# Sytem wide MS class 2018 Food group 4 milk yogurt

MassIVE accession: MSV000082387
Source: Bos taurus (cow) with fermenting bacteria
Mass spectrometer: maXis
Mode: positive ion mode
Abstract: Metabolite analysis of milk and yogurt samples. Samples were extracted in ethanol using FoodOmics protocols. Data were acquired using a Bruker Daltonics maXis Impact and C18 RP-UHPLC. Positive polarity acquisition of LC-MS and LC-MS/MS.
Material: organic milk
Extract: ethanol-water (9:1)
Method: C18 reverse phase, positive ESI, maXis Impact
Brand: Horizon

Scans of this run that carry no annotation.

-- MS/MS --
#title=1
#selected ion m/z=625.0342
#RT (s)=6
m/z	I
622.0287	999
623.0322	176
540.0050	116
477.9885	46

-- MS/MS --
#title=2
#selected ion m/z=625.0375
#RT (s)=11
m/z	I
622.0291	999
623.0323	184
540.0060	113
477.9893	48
558.0161	45

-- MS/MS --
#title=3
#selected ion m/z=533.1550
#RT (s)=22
m/z	I
362.0977	999
353.0906	453
191.0379	411
272.0641	335
263.0611	280
200.0428	273
281.0691	193
321.0485	148
363.0981	147
182.0348	113
344.0861	95
279.0359	70
261.0287	70
381.0717	62
354.0922	58
195.0845	50

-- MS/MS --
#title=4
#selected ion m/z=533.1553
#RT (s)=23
m/z	I
362.0975	999
353.0919	566
272.0645	478
191.0388	298
200.0445	288
263.0599	278
281.0698	193
321.0489	191
279.0370	170
363.0994	126
261.0238	116
182.0318	108
195.0865	106
344.0850	105
161.0267	54
364.0957	51
251.0592	47
242.0539	42

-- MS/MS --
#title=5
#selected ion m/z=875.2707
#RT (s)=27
m/z	I
362.0972	999
533.1507	162
363.0960	86
364.0932	60
533.6520	50

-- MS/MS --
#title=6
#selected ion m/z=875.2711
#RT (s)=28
m/z	I
362.0963	999
363.0976	144
533.6548	114
533.1547	88
321.0490	67
337.0430	62
365.1093	40
457.0892	40

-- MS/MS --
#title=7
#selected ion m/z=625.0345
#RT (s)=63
m/z	I
622.0287	999
623.0324	177
540.0043	106
558.0159	42

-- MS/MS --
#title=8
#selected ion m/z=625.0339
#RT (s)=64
m/z	I
622.0291	999
623.0321	173
540.0058	112
477.9885	43
558.0167	41

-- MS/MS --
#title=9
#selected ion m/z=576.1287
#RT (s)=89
m/z	I
254.0331	999
415.0811	772
236.0220	596
397.0710	463
210.0433	338
192.0322	323
218.0134	285
327.0999	278
345.1118	239
272.0434	214
228.0527	205
105.0323	171
416.0846	168
371.0926	124
255.0367	122
398.0754	91
180.0663	80
174.0234	77

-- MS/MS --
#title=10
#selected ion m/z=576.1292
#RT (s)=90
m/z	I
254.0333	999
415.0814	868
236.0226	611
397.0710	460
210.0425	412
192.0327	323
327.1027	301
272.0429	280
218.0118	259
228.0544	234
345.1109	226
416.0841	185
105.0334	164
174.0218	128
180.0644	124
255.0369	111
398.0764	107
328.1080	103

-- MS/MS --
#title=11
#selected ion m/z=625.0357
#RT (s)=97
m/z	I
622.0287	999
623.0324	174
540.0058	131
477.9886	48
558.0172	44

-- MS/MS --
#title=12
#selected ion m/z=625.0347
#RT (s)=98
m/z	I
622.0288	999
623.0319	178
540.0052	123
477.9883	45
558.0166	44

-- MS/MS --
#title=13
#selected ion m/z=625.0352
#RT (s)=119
m/z	I
622.0287	999
623.0314	171
540.0052	110
477.9893	44
558.0171	41

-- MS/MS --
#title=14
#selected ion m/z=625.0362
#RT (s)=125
m/z	I
622.0291	999
623.0319	179
540.0061	106
477.9894	40

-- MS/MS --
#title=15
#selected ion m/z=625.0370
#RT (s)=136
m/z	I
622.0288	999
623.0320	177
540.0056	126
477.9889	46
558.0165	42

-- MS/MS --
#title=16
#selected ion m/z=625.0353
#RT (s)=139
m/z	I
622.0287	999
623.0322	170
540.0052	114
477.9888	41

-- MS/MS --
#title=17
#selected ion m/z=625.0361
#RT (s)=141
m/z	I
622.0291	999
623.0322	165
540.0056	126
477.9888	50
558.0162	43

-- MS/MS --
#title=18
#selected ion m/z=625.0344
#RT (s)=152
m/z	I
622.0292	999
623.0320	180
540.0063	123
477.9886	47
558.0159	44

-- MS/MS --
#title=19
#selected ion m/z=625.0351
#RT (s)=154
m/z	I
622.0294	999
623.0319	175
540.0059	106

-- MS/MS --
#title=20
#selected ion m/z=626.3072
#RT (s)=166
m/z	I
623.0309	999
624.0328	297
541.0090	119
622.0277	61
478.9922	45

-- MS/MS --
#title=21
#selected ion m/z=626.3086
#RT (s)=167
m/z	I
623.0318	999
624.0338	288
541.0076	134
384.2746	62
478.9918	61
622.0317	50

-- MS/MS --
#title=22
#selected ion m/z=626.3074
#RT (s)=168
m/z	I
623.0317	999
624.0347	244
541.0074	104
384.2715	79
622.0348	60
559.0197	42

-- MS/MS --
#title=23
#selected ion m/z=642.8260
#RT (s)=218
m/z	I
302.1343	999
155.0814	198
303.1374	156
205.0816	72
528.2747	71
127.0866	66
70.0661	59
640.2886	47
269.1212	42

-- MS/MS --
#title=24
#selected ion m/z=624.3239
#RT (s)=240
m/z	I
622.0291	999
540.0057	111
477.9882	41

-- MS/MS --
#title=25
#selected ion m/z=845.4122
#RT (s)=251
m/z	I
183.1488	999
845.4125	910
415.2340	661
211.1436	643
188.0701	177
416.2364	161
318.1805	155
184.1511	152
205.0969	143
268.1656	132
743.8704	101
70.0661	96
743.3681	88
159.0913	79
355.1981	75
546.2770	67
686.8244	66
484.2390	66

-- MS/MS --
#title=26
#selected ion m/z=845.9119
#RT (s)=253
m/z	I
183.1474	999
845.9092	646
415.2340	517
211.1433	468
205.0961	219
318.1796	185
268.1657	173
416.2408	160
159.0910	119
564.2823	90
70.0661	80
188.0680	76
705.8710	71
729.8638	71
184.1488	69
212.1450	69
484.2372	69
342.1738	67

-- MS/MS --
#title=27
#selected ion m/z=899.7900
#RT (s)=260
m/z	I
428.2153	999
331.1599	234
429.2144	140
323.1719	128
333.0635	122
395.2306	89
799.4163	78
296.1607	77
226.1184	69
575.2806	67
798.9059	64
526.2682	58
314.1322	52
195.1075	50
217.0796	49
120.0806	47
234.1093	47
278.1489	46

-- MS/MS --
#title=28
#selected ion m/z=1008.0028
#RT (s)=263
m/z	I
1008.0020	999
415.2341	430
211.1444	253
183.1486	188
325.1849	132
212.1037	114
416.2368	88
535.3235	66
905.4556	56
905.9578	56
422.2412	55
546.2745	54
950.9609	53
318.1820	52
205.0975	50
212.1442	42
845.4149	41
951.4636	41

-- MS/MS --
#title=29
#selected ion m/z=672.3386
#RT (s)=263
m/z	I
188.0702	999
205.0969	350
183.1495	335
146.0584	260
212.1037	218
211.1430	181
325.1859	180
415.2300	174
159.0914	166
70.0669	84
189.0711	75
535.3297	64
307.1738	62
206.0959	62
84.0785	61
592.3573	59
157.0979	56
598.2830	55

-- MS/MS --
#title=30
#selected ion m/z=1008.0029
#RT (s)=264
m/z	I
1008.0035	999
415.2335	631
211.1438	438
183.1473	248
325.1888	232
212.1021	229
416.2394	114
318.1828	98
535.3243	94
212.1471	91
951.4720	72
422.2410	69
950.9569	67
845.9202	64
905.4604	61
309.1555	55
905.9556	54
998.9922	53

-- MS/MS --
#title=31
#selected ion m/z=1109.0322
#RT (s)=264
m/z	I
415.2325	999
1109.0344	618
212.1018	437
950.9573	429
211.1423	333
951.4623	332
416.2384	225
951.9646	225
183.1484	193
527.2481	168
845.4116	159
422.2401	149
546.2726	133
413.2039	127
952.4634	120
318.1844	110
316.1511	108
845.9109	105

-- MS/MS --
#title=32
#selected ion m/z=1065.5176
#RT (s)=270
m/z	I
300.1916	999
211.1446	184
183.1485	156
301.1954	128
212.1016	119
957.5063	109
258.1084	106
951.4758	99
1052.2025	92
415.2303	81
343.1947	72
201.1228	67
399.2610	62
949.1679	60
1063.7856	60
655.2872	59
1063.5596	59
184.1084	57

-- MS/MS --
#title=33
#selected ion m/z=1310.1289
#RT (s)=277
m/z	I
1310.1270	999
415.2328	634
718.3407	414
605.2568	312
719.3448	185
690.3439	175
211.1434	156
416.2368	154
183.1500	102
534.2199	100
606.2575	95
700.3310	77
929.4409	73
546.2767	72
1102.5183	70
647.3076	67
490.2285	60
691.3447	59

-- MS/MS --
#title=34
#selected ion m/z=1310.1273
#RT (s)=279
m/z	I
1310.1285	999
415.2329	757
718.3399	447
605.2574	303
690.3483	242
211.1435	227
416.2369	182
719.3440	179
546.2740	154
534.2204	154
318.1784	148
647.3097	127
929.4456	115
417.2418	110
606.2548	107
419.1986	77
490.2244	75
547.2739	74

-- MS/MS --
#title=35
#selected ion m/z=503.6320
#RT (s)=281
m/z	I
136.0749	999
193.0984	133
249.1570	105
334.1755	99
119.0484	86
371.1929	64
221.0910	61
91.0540	52
86.0947	47
137.0822	43

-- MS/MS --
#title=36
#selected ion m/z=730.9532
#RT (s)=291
m/z	I
169.1330	999
197.1278	774
730.9547	356
615.8708	334
559.3253	317
510.8044	265
310.2123	218
559.8338	207
231.1683	204
616.3717	189
511.3043	178
672.9136	168
672.4148	147
441.3061	144
183.1495	134
367.2330	131
211.1433	113
616.8737	109

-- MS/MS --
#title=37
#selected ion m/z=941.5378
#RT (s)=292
m/z	I
292.1292	999
421.1718	811
136.0751	775
941.5352	686
181.0966	512
169.1330	345
441.3081	330
197.1295	293
275.1017	274
211.1439	254
730.9550	224
231.1684	209
258.1080	206
731.4534	188
617.2952	186
730.3757	183
615.8694	182
293.1295	181

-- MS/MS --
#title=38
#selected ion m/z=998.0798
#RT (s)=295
m/z	I
998.0806	999
534.2556	486
405.2134	482
258.1080	335
249.1594	274
441.3071	266
843.4611	171
277.1539	161
535.2602	156
730.9537	151
406.2153	129
882.9966	125
292.1291	125
882.4956	125
730.3779	124
136.0748	123
421.1708	121
101.0705	117

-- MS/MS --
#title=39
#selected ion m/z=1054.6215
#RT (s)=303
m/z	I
1054.6219	999
647.3408	633
292.1288	481
227.1746	443
136.0745	391
421.1724	371
441.3066	308
199.1804	238
518.2975	229
648.3442	229
390.2386	184
405.2133	169
534.2554	163
258.1072	160
939.5405	158
956.5477	136
211.1434	135
939.0385	128

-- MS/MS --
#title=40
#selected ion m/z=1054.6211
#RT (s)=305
m/z	I
1054.6241	999
227.1742	725
292.1292	718
647.3403	713
136.0750	658
421.1710	574
199.1788	457
390.2387	421
441.3080	403
258.1082	399
211.1440	371
534.2568	344
648.3435	330
518.2947	325
181.0960	240
956.5422	208
183.1474	207
519.2974	174

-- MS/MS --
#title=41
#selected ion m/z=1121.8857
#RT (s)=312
m/z	I
730.9528	999
197.1275	979
441.3060	961
169.1326	913
310.2117	912
731.4543	893
1008.5451	762
231.1697	746
213.1585	732
136.0752	729
1008.8795	704
120.0806	631
292.1288	631
1094.6738	594
421.1721	592
185.1650	588
744.0781	528
731.9576	503

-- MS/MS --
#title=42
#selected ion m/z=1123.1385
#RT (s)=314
m/z	I
730.9539	999
169.1330	966
197.1282	898
310.2130	884
731.4545	878
441.3074	846
231.1700	764
213.1589	763
744.0795	712
421.1721	695
136.0752	684
185.1644	651
1008.5480	641
292.1285	593
120.0804	566
743.7457	547
1008.8810	500
258.1074	474

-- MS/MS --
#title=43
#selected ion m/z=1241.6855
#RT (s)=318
m/z	I
441.3069	999
864.4505	951
649.3221	830
1131.5760	826
807.9075	788
1131.0774	785
1151.6908	779
864.9527	757
734.3748	733
808.4090	724
730.9520	705
920.9914	616
921.4941	602
731.4553	592
649.8222	583
734.8769	536
865.4537	535
1132.0782	533

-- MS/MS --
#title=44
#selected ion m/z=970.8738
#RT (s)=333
m/z	I
231.1691	999
339.2026	905
441.3080	593
344.1248	571
169.1323	540
219.0789	508
136.0753	479
183.1472	475
410.2390	470
656.3069	461
211.1426	444
258.1072	358
670.3939	346
197.1287	345
292.1278	339
730.9564	328
783.4766	298
247.0737	296

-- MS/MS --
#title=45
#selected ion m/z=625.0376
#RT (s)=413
m/z	I
622.0287	999
623.0322	172
540.0056	110

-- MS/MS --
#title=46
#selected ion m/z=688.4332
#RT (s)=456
m/z	I
688.4302	999
89.0607	26
333.1863	25
144.0772	25
133.0865	22
377.2125	21
177.1100	20
685.4188	17
686.4370	14
166.0868	13
375.2031	10
463.2511	10

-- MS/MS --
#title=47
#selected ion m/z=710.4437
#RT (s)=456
m/z	I
710.4456	999
133.0844	49
85.1007	35
127.1477	26
89.0597	25

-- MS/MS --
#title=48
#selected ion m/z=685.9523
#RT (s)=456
m/z	I
133.0861	999
188.1046	575
144.0780	561
166.0898	561
89.0589	524
177.1108	484
333.1890	458
221.1390	371
289.1619	261
377.2045	261

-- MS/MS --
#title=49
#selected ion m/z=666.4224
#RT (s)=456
m/z	I
666.4168	999
133.0865	25
333.1909	23
144.0752	20
663.9232	15
166.0889	14
177.1095	13
663.4036	12
89.0597	11
80.0550	9
257.2489	8

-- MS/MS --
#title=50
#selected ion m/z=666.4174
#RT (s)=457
m/z	I
666.4171	999
663.4596	29
188.1016	22
221.1414	22
377.2154	18

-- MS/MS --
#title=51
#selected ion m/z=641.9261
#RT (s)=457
m/z	I
89.0602	999
133.0853	817
144.0750	470
377.2198	424
177.1122	351

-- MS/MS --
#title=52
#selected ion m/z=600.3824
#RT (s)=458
m/z	I
600.3779	999
597.3669	23
89.0606	21
177.1113	19
133.0854	18
597.8666	17
144.0759	16
333.1929	13
289.1591	11
102.0669	11
188.1037	8
419.2220	8
377.2089	8
375.2055	8
166.0906	7
213.2193	6

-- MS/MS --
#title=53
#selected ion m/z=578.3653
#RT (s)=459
m/z	I
578.3638	999
575.8522	22
144.0755	21
89.0592	20
133.0834	17
575.3594	17
177.1114	16
333.1917	13
289.1646	10
575.4070	9
576.4116	7

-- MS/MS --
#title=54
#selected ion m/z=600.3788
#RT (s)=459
m/z	I
600.3768	999
597.8721	32
333.1898	26
166.0901	21

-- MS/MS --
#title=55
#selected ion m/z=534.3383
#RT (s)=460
m/z	I
534.3372	999
133.0859	50
531.8304	38
333.1842	31
531.3285	30
177.1116	23
531.4018	18
144.0766	17

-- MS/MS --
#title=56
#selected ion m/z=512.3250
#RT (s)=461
m/z	I
512.3241	999
509.3114	41
89.0603	39
133.0864	26
509.8112	26
377.2170	19
333.1855	18

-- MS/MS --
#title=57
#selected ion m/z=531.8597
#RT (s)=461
m/z	I
89.0592	999
144.0775	988

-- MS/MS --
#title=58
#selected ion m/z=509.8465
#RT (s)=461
m/z	I
89.0595	999
333.1920	855

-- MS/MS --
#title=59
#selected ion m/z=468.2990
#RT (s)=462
m/z	I
468.2977	999
465.2875	91
133.0872	71
89.0584	60

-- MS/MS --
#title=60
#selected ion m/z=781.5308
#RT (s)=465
m/z	I
781.5278	999
184.0731	262
598.5549	53

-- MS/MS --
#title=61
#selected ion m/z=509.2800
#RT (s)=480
m/z	I
509.2785	999
453.2136	115

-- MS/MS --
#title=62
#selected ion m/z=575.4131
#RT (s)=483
m/z	I
575.4152	999
531.2670	41

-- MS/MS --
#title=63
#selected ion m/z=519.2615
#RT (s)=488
m/z	I
519.2602	999
363.1725	135
307.1095	115
364.1724	74
251.0455	46
420.2409	33
252.0474	26

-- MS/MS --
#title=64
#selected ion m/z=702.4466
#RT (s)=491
m/z	I
702.4453	999
177.1119	30
133.0872	26
519.2546	25

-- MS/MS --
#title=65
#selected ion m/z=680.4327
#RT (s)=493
m/z	I
680.4327	999
144.0710	26
184.0728	26
133.0826	23

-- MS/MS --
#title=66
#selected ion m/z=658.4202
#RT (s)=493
m/z	I
658.4192	999
133.0848	27
655.4125	20

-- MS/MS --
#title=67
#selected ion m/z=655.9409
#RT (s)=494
m/z	I
144.0751	999

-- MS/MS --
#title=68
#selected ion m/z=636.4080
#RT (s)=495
m/z	I
636.4054	999
519.2646	23
177.1132	21

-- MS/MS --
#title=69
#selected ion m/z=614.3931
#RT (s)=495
m/z	I
614.3931	999
89.0601	17
133.0843	13

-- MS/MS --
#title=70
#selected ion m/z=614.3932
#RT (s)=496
m/z	I
614.3931	999
166.0911	27

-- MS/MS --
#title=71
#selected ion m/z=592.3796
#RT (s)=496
m/z	I
592.3811	999
184.0717	36
333.1882	18

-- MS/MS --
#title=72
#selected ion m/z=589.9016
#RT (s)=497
m/z	I
587.5442	999

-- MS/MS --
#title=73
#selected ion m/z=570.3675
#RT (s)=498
m/z	I
570.3657	999
567.3525	20
177.1107	19

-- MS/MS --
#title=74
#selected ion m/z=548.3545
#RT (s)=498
m/z	I
548.3535	999
133.0816	26
